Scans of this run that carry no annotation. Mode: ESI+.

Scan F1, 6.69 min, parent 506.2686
119.0781 (4), 129.0725 (4), 165.0983 (3), 193.1419 (3), 197.1148 (5), 215.0888 (4), 217.1047 (5), 218.0997 (5), 243.1134 (4), 267.1598 (4), 271.1073 (3), 279.1291 (4), 301.1373 (5), 321.1922 (4), 325.8891 (3), 327.2055 (3), 352.9072 (3), 366.1528 (4), 378.1897 (3), 378.8635 (4), 381.1875 (4), 399.6977 (5), 408.2422 (4), 409.1717 (3), 411.2194 (4), 423.2201 (3), 441.9044 (3), 444.2081 (3), 456.2357 (5), 459.0330 (4), 487.2831 (3), 503.4512 (3), 503.7237 (5), 504.2467 (51), 504.3144 (4), 506.2628 (100)

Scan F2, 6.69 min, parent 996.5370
171.1107 (9), 220.9368 (11), 225.1636 (9), 233.1474 (10), 247.1769 (10), 268.1529 (10), 286.2466 (9), 362.2127 (17), 365.1709 (10), 370.2473 (8), 380.2012 (8), 380.2439 (10), 407.1692 (8), 419.2803 (20), 551.3589 (9), 596.1689 (8), 596.3294 (100), 597.3316 (46), 598.3290 (11), 607.7664 (9), 620.2833 (10), 627.2474 (8), 631.2565 (8), 636.3072 (8), 676.2822 (9), 720.7039 (8), 734.2477 (10), 746.7097 (8), 750.8705 (11), 907.2126 (10), 912.2371 (11), 920.5818 (9), 948.5882 (10), 992.4805 (25), 993.4705 (10), 994.6365 (8)

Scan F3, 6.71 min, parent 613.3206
193.0837 (8), 226.9708 (10), 234.0933 (10), 271.1234 (9), 302.1878 (10), 307.1557 (11), 317.1100 (8), 333.2539 (28), 352.2005 (9), 378.9135 (8), 403.2964 (16), 419.2736 (11), 421.2607 (9), 428.1679 (10), 431.3174 (11), 433.2775 (13), 463.3112 (9), 487.3485 (24), 489.3541 (8), 491.1786 (11), 496.8143 (8), 502.3751 (9), 503.3234 (15), 503.7857 (8), 519.0707 (10), 519.3228 (12), 520.3271 (17), 534.3324 (17), 545.2950 (9), 563.4202 (9), 567.3269 (9), 582.5142 (11), 586.3201 (10), 595.4639 (10), 610.8265 (11), 613.3123 (100)

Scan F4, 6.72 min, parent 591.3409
140.0671 (35), 150.1228 (22), 157.0215 (23), 180.1411 (18), 196.1299 (22), 198.1878 (20), 236.1258 (22), 238.1241 (20), 245.1251 (22), 250.1047 (20), 257.1891 (24), 263.1367 (49), 268.2178 (20), 272.1862 (20), 274.1600 (24), 287.1461 (19), 301.1542 (18), 306.1589 (23), 340.1768 (20), 347.2317 (18), 355.2029 (19), 363.1869 (100), 364.1862 (19), 375.2380 (28), 383.1950 (41), 460.3379 (21), 471.1883 (20), 476.0221 (22), 483.2387 (37), 511.1611 (20), 542.4543 (19), 559.2990 (38), 560.3100 (22), 560.4196 (19), 582.7688 (28), 588.3190 (20)

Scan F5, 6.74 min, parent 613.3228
139.0935 (19), 164.1124 (17), 178.0872 (14), 180.0714 (14), 250.2147 (15), 257.0963 (20), 270.0914 (14), 333.2536 (27), 334.2665 (15), 351.1737 (19), 352.9289 (18), 357.2005 (16), 373.2739 (14), 403.2924 (59), 404.2899 (16), 405.2505 (17), 431.3293 (16), 449.2781 (15), 453.2342 (14), 463.2941 (19), 464.2980 (20), 465.3090 (16), 487.3483 (19), 501.3606 (38), 502.3541 (15), 503.3316 (14), 504.2365 (17), 512.0745 (15), 519.3162 (100), 520.3200 (16), 533.3387 (15), 536.4443 (16), 552.8356 (16), 581.0062 (16), 610.3376 (21), 611.2877 (18)

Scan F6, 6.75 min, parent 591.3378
121.0713 (9), 178.9568 (9), 196.1327 (11), 198.1868 (28), 202.0037 (11), 205.0675 (9), 210.1461 (10), 216.1405 (10), 218.1231 (11), 229.1286 (9), 230.1662 (12), 233.1136 (10), 240.1274 (10), 247.0325 (10), 250.1013 (10), 263.1328 (21), 268.2193 (11), 283.1431 (10), 361.2330 (11), 363.1861 (100), 368.4331 (9), 385.1685 (10), 401.2061 (24), 476.7470 (12), 483.2395 (19), 489.9702 (9), 509.9059 (10), 516.2445 (9), 546.0941 (13), 559.3106 (19), 560.3024 (11), 568.3303 (11), 570.9468 (10), 577.3611 (11), 588.3595 (31), 589.3621 (9)

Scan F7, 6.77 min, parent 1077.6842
226.9617 (6), 244.1351 (4), 344.1498 (6), 362.9450 (6), 363.1991 (5), 404.2181 (4), 416.1697 (4), 419.1104 (5), 476.2737 (4), 484.1593 (5), 485.2503 (4), 488.3594 (5), 494.2355 (6), 504.2412 (6), 505.2518 (4), 507.3343 (6), 526.1912 (5), 568.3202 (6), 596.3285 (100), 597.3334 (23), 598.2742 (6), 598.3275 (19), 598.4348 (5), 599.6342 (7), 600.3498 (4), 619.5490 (4), 694.7435 (4), 802.7284 (5), 830.3162 (5), 871.4523 (6), 885.6044 (5), 898.8439 (4), 950.6047 (6), 951.3964 (5), 1015.6409 (5), 1077.6886 (8)

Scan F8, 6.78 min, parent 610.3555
90.9729 (4), 123.0436 (4), 160.0833 (4), 181.0984 (5), 232.1287 (5), 263.1395 (5), 281.1367 (4), 333.2556 (4), 336.1686 (5), 363.1894 (16), 364.1953 (11), 372.2095 (4), 376.2174 (4), 377.2046 (4), 379.1765 (4), 383.1938 (10), 384.1936 (8), 390.1333 (5), 401.1998 (6), 403.2065 (4), 404.8423 (5), 462.9934 (4), 483.2416 (6), 497.2645 (7), 498.0921 (4), 511.2505 (4), 538.7701 (5), 566.3193 (4), 574.6240 (4), 579.0025 (5), 582.3546 (5), 598.2445 (5), 606.4215 (4), 607.4293 (4), 608.4496 (6), 610.3469 (100)

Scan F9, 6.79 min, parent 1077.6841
97.9314 (7), 159.0651 (6), 214.1436 (6), 217.1189 (7), 387.1826 (7), 392.3024 (6), 464.2062 (8), 466.1508 (6), 539.1212 (6), 566.3184 (6), 569.3736 (6), 596.3284 (100), 596.4447 (7), 597.0233 (6), 597.2116 (6), 597.3347 (33), 598.3344 (10), 599.3209 (6), 637.3655 (6), 653.4392 (6), 655.3842 (6), 705.3222 (8), 724.7045 (8), 734.3000 (8), 799.4099 (6), 821.8323 (6), 833.3522 (6), 837.2004 (7), 865.6212 (6), 931.1780 (7), 938.0170 (7), 938.9194 (6), 990.8467 (11), 996.4618 (6), 1061.5436 (8), 1073.5349 (6)

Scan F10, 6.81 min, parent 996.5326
145.1028 (8), 150.1300 (9), 171.1205 (14), 189.1325 (8), 206.1520 (14), 209.1143 (9), 210.1318 (10), 223.1132 (8), 243.1191 (8), 244.1300 (100), 245.1325 (13), 246.1543 (8), 248.1646 (38), 249.1611 (7), 320.1988 (11), 361.2265 (27), 362.2411 (17), 379.2367 (10), 421.1952 (31), 422.1956 (8), 447.1111 (7), 472.2401 (12), 570.2908 (9), 596.3309 (21), 597.3323 (13), 611.3419 (11), 715.3678 (28), 753.3975 (20), 754.4061 (11), 755.4041 (10), 882.4459 (17), 883.4542 (12), 884.4763 (10), 884.5325 (8), 912.6083 (8), 994.4099 (56)

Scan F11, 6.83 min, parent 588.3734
132.1000 (7), 143.1072 (3), 148.0791 (3), 161.1077 (2), 168.1403 (2), 177.0591 (2), 182.8279 (2), 183.1563 (2), 189.1329 (2), 197.1165 (2), 200.1628 (12), 201.1771 (3), 210.1490 (32), 211.1523 (5), 214.1514 (3), 228.1588 (35), 229.1714 (5), 232.1536 (3), 234.1480 (3), 235.1514 (3), 262.1422 (4), 279.1739 (3), 284.1850 (3), 310.1960 (3), 343.2013 (3), 345.2373 (5), 347.2303 (4), 361.1468 (2), 376.2122 (10), 461.3032 (13), 462.2958 (4), 560.3691 (4), 561.3795 (3), 570.3493 (3), 574.3295 (2), 588.3646 (100)

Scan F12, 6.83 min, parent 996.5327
99.0298 (5), 147.1167 (6), 150.0961 (5), 206.1511 (7), 244.0453 (5), 244.1337 (100), 245.1355 (15), 247.1821 (7), 248.1678 (14), 249.1640 (9), 265.1369 (5), 286.1612 (4), 361.2280 (19), 363.2358 (6), 375.1613 (6), 380.2531 (6), 402.1726 (5), 421.1989 (12), 422.2009 (9), 423.1943 (7), 472.2433 (9), 506.2328 (5), 576.3284 (5), 596.3337 (11), 597.3401 (5), 617.9657 (4), 665.3347 (5), 712.3698 (5), 715.3732 (13), 716.3689 (6), 717.3754 (5), 753.3932 (10), 754.3857 (6), 756.3803 (5), 882.4500 (5), 994.4170 (6)

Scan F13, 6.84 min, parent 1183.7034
308.2208 (5), 415.1478 (4), 479.1891 (4), 535.3443 (3), 552.3735 (5), 561.3536 (4), 562.3820 (3), 575.1407 (4), 596.3301 (78), 597.3325 (34), 598.3325 (10), 598.4047 (4), 599.3520 (3), 599.4246 (4), 610.3441 (100), 610.5746 (4), 611.3447 (40), 612.3506 (10), 613.3321 (4), 637.3017 (5), 902.0167 (3), 987.1873 (4), 1009.2526 (4), 1052.0092 (4), 1108.2322 (5), 1183.6918 (14)

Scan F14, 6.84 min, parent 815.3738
121.0978 (10), 236.1291 (12), 319.1018 (10), 356.1678 (10), 363.0783 (9), 383.1797 (12), 401.2072 (13), 459.1184 (10), 475.0417 (10), 519.2372 (10), 542.2556 (10), 547.2354 (14), 554.8134 (12), 588.2034 (17), 596.3190 (11), 597.3255 (10), 602.3079 (9), 610.3612 (21), 611.3530 (14), 612.3411 (12), 624.2802 (11), 632.3070 (37), 632.4773 (10), 633.3190 (18), 644.7899 (15), 674.2445 (13), 678.3075 (10), 686.2772 (10), 735.3160 (10), 746.3617 (10), 751.7108 (9), 765.4314 (9), 781.2825 (11), 781.7894 (11), 787.3500 (10), 815.3734 (100)

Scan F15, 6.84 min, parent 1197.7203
132.9865 (3), 270.3116 (2), 271.1434 (2), 329.1381 (3), 377.1983 (2), 447.3477 (2), 475.2586 (2), 488.3074 (2), 529.1364 (2), 582.3707 (3), 596.3295 (3), 598.3871 (2), 609.2885 (2), 610.3461 (100), 610.5102 (4), 611.3498 (35), 612.3515 (13), 612.4762 (2), 651.3694 (3), 687.2996 (2), 715.4186 (3), 747.3897 (2), 793.0934 (2), 803.1978 (2), 1086.5276 (2), 1103.1627 (2), 1177.6577 (3)

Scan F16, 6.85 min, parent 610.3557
166.0818 (1), 181.1094 (1), 210.1489 (2), 211.1451 (1), 232.1308 (1), 250.1414 (2), 254.1850 (1), 263.1366 (6), 264.1320 (1), 265.1254 (1), 282.1547 (1), 283.1406 (1), 377.2051 (17), 378.2071 (5), 379.2063 (1), 383.1946 (6), 384.1991 (2), 393.2001 (1), 401.2034 (5), 402.2065 (3), 403.8385 (1), 490.2849 (1), 492.2919 (1), 497.2629 (5), 498.2676 (2), 510.2844 (1), 535.7264 (1), 545.6719 (1), 582.3475 (1), 583.3920 (1), 602.0341 (1), 607.3610 (1), 607.4297 (1), 607.8499 (1), 608.7872 (1), 610.3467 (100)

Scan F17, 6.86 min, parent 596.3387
150.0522 (2), 218.1293 (2), 223.0956 (2), 229.0658 (3), 236.1265 (2), 253.1501 (2), 256.1297 (2), 263.1401 (7), 264.1433 (2), 281.1438 (3), 363.1883 (28), 364.1892 (9), 379.1747 (2), 383.1929 (17), 384.1957 (3), 389.2343 (2), 401.2147 (6), 402.2091 (2), 426.6786 (2), 450.7469 (3), 463.5341 (2), 467.9410 (2), 476.2779 (2), 483.2439 (9), 484.2503 (2), 485.2456 (2), 496.2603 (2), 534.8585 (2), 538.5494 (2), 553.2109 (2), 566.2729 (3), 568.3372 (6), 569.3389 (4), 581.4294 (2), 594.6293 (2), 596.3304 (100)

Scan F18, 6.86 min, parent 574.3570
100.0743 (14), 125.1301 (17), 126.0558 (14), 132.1055 (20), 135.0833 (27), 136.9192 (13), 145.0862 (14), 150.0766 (14), 168.1376 (24), 186.1481 (51), 187.1469 (14), 196.1330 (63), 197.1343 (14), 214.1428 (100), 228.1539 (14), 232.1532 (20), 242.1708 (15), 248.1227 (13), 262.1476 (14), 270.1734 (32), 300.8920 (15), 331.2269 (23), 347.2319 (15), 348.2323 (14), 357.3290 (14), 362.1942 (30), 374.8682 (14), 375.2135 (15), 387.3361 (15), 410.1461 (15), 440.8715 (13), 447.2826 (20), 448.2815 (14), 474.3098 (14), 496.0563 (15), 546.3483 (22)

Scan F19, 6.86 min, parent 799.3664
139.1125 (17), 227.1239 (17), 276.0782 (16), 300.1157 (19), 333.1182 (16), 357.0995 (17), 365.1632 (22), 367.1360 (19), 376.2143 (19), 435.1898 (18), 450.1880 (16), 475.2498 (17), 512.1925 (16), 519.2298 (24), 530.2859 (17), 555.1976 (19), 565.2303 (28), 566.2397 (17), 572.1801 (18), 575.2902 (23), 640.3277 (17), 651.2973 (43), 652.2941 (17), 653.3261 (25), 685.2546 (16), 689.2887 (18), 695.2690 (30), 697.2825 (19), 713.2822 (100), 714.2941 (32), 715.2734 (19), 767.3380 (22), 769.3241 (19), 781.3554 (35), 796.5833 (16), 797.3445 (46)

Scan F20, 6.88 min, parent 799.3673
129.0724 (12), 244.1370 (13), 291.0737 (21), 330.2437 (13), 348.1306 (13), 375.1588 (14), 424.1908 (12), 435.1987 (23), 451.1779 (17), 464.2713 (12), 489.2153 (31), 518.2247 (21), 551.3025 (12), 565.2336 (44), 568.8285 (13), 573.1993 (16), 575.2863 (20), 581.2180 (20), 590.2178 (14), 611.3434 (12), 619.2709 (14), 633.2859 (13), 651.3035 (74), 652.2999 (28), 653.2846 (18), 667.3058 (12), 713.2817 (100), 714.2915 (41), 715.2814 (14), 729.2675 (16), 739.3255 (13), 767.3333 (39), 768.3530 (12), 781.3402 (14), 782.3421 (12), 797.3412 (39)

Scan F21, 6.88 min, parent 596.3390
140.0691 (8), 186.0795 (8), 196.1320 (18), 233.1473 (8), 234.0721 (7), 236.1243 (10), 249.1206 (9), 257.1327 (8), 263.1383 (24), 264.1450 (11), 265.1320 (14), 266.1196 (6), 271.3202 (7), 281.1442 (14), 288.1151 (7), 294.2691 (8), 324.1523 (7), 335.7934 (7), 353.2024 (9), 363.1888 (100), 364.1896 (20), 383.1946 (39), 384.1946 (17), 385.1970 (9), 386.1892 (8), 401.2070 (17), 404.2105 (7), 407.8842 (7), 468.2509 (8), 476.2714 (22), 483.2426 (24), 484.2491 (20), 486.8348 (7), 507.7607 (6), 529.3466 (7), 594.3185 (10)

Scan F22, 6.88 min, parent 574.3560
100.0782 (7), 135.0786 (6), 168.1371 (24), 183.0996 (19), 186.1481 (30), 196.1322 (37), 210.1515 (7), 211.0852 (7), 214.1424 (41), 215.1500 (11), 216.1436 (7), 234.1505 (7), 262.1384 (17), 284.8743 (6), 296.1848 (6), 313.2094 (6), 331.2225 (11), 347.2393 (6), 348.2459 (6), 362.1911 (14), 363.2022 (11), 375.3538 (6), 417.3362 (5), 447.2853 (10), 448.2810 (7), 460.7913 (6), 462.2622 (6), 474.2739 (7), 475.3321 (7), 544.8584 (6), 546.3521 (7), 547.3467 (12), 551.2932 (7), 557.3333 (10), 571.3947 (7), 574.3480 (100)

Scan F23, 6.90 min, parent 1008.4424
206.0209 (17), 261.1078 (16), 305.2231 (14), 403.2189 (16), 422.2011 (14), 423.1791 (14), 424.9046 (14), 448.2236 (13), 489.2974 (15), 518.2277 (21), 519.2299 (15), 520.2418 (16), 584.3145 (24), 596.3329 (23), 610.3463 (31), 611.3475 (19), 613.2693 (18), 698.1481 (16), 705.5457 (15), 761.0544 (20), 784.4906 (13), 807.6259 (13), 816.4111 (14), 881.3344 (15), 895.1971 (16), 896.4583 (100), 896.6149 (14), 897.4611 (70), 898.4474 (34), 900.4630 (14), 911.0051 (14), 911.1373 (14), 936.1121 (17), 943.3481 (16), 962.2022 (15), 963.5486 (18)

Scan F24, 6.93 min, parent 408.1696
103.0518 (2), 140.0522 (3), 145.0263 (2), 159.0077 (2), 176.0509 (2), 177.1061 (2), 180.0077 (2), 186.0609 (3), 188.0652 (2), 201.0011 (2), 224.0624 (2), 225.0949 (2), 229.0839 (2), 235.0721 (2), 241.1004 (2), 242.0965 (2), 266.1071 (2), 272.1208 (2), 278.1357 (2), 279.0626 (2), 280.0341 (2), 284.1174 (4), 289.0280 (2), 297.0481 (2), 298.0575 (3), 308.1392 (2), 334.0883 (4), 334.1369 (3), 339.1390 (2), 352.0995 (4), 364.1068 (3), 370.0757 (2), 370.1216 (2), 374.1211 (2), 397.1393 (2), 408.1639 (100)

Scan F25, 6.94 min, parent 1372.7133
799.3544 (100), 799.4517 (3), 800.3593 (48), 800.5471 (2), 801.3584 (20), 802.3560 (4)

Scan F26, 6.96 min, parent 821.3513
211.0325 (12), 212.0375 (10), 219.1050 (7), 231.0753 (20), 232.0744 (9), 244.1382 (7), 252.0600 (6), 261.0753 (7), 285.0824 (12), 290.1322 (20), 310.0296 (7), 315.0930 (8), 334.1249 (9), 338.1754 (7), 344.0679 (13), 362.1100 (7), 384.0980 (15), 398.1206 (12), 416.1194 (9), 427.2458 (6), 438.1865 (100), 439.1864 (41), 440.1925 (7), 444.1396 (10), 485.1776 (7), 550.3026 (6), 567.2723 (6), 596.2509 (6), 698.3426 (6), 759.3060 (20), 760.3059 (7), 777.3878 (7), 791.3259 (29), 792.3259 (7), 817.3222 (20), 818.3173 (11)

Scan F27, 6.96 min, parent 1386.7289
799.3530 (100), 799.6388 (2), 800.3567 (44), 800.7811 (2), 801.3528 (14), 802.3567 (8), 803.3321 (4), 815.3391 (4), 816.3255 (3), 817.3326 (2)

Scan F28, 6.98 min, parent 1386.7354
731.2827 (2), 799.3557 (100), 800.3583 (39), 801.3604 (17), 802.3475 (7), 803.3566 (4), 815.3282 (2), 816.3436 (2)

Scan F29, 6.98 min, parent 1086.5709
184.9975 (38), 196.1403 (44), 211.1455 (49), 214.1436 (49), 216.1347 (41), 374.2422 (100), 375.2461 (43), 376.2483 (47), 383.1653 (79), 408.6561 (43), 410.2463 (53), 416.6526 (63), 438.1959 (47), 485.1490 (38), 504.2130 (60), 505.2206 (56), 506.2271 (40), 540.1429 (37), 550.3019 (36), 551.3155 (42), 568.2029 (92), 605.3410 (36), 606.3723 (37), 620.1431 (39), 654.2228 (46), 673.3490 (36), 694.8373 (85), 695.3056 (90), 695.8292 (38), 696.3160 (57), 701.8366 (40), 702.3262 (79), 800.3665 (54), 832.2974 (55), 959.4670 (41), 1064.5999 (42)

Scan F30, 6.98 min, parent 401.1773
49.9956 (9), 152.0307 (7), 152.0723 (10), 166.0635 (7), 183.0778 (7), 186.0575 (6), 207.0731 (6), 222.1063 (7), 224.1488 (6), 237.1113 (7), 241.1029 (6), 271.0902 (7), 271.8510 (6), 282.0823 (6), 284.1285 (6), 287.3212 (8), 287.9963 (7), 297.1331 (7), 304.1281 (6), 306.1236 (7), 307.1552 (10), 310.1028 (6), 311.1306 (9), 313.1560 (9), 318.1099 (8), 319.1117 (7), 322.1266 (10), 353.1681 (8), 366.1443 (6), 387.2256 (9), 388.1740 (9), 395.1141 (6), 398.7344 (8), 399.1756 (9), 399.3052 (100), 401.1769 (22)

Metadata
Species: Cyanobacteria
Acquired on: maXis
Preparation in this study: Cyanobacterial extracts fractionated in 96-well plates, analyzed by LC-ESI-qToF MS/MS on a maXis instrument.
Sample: method: LC-ESI-qToF MS/MS, maXis
Project: Cyanobacteria
Accession: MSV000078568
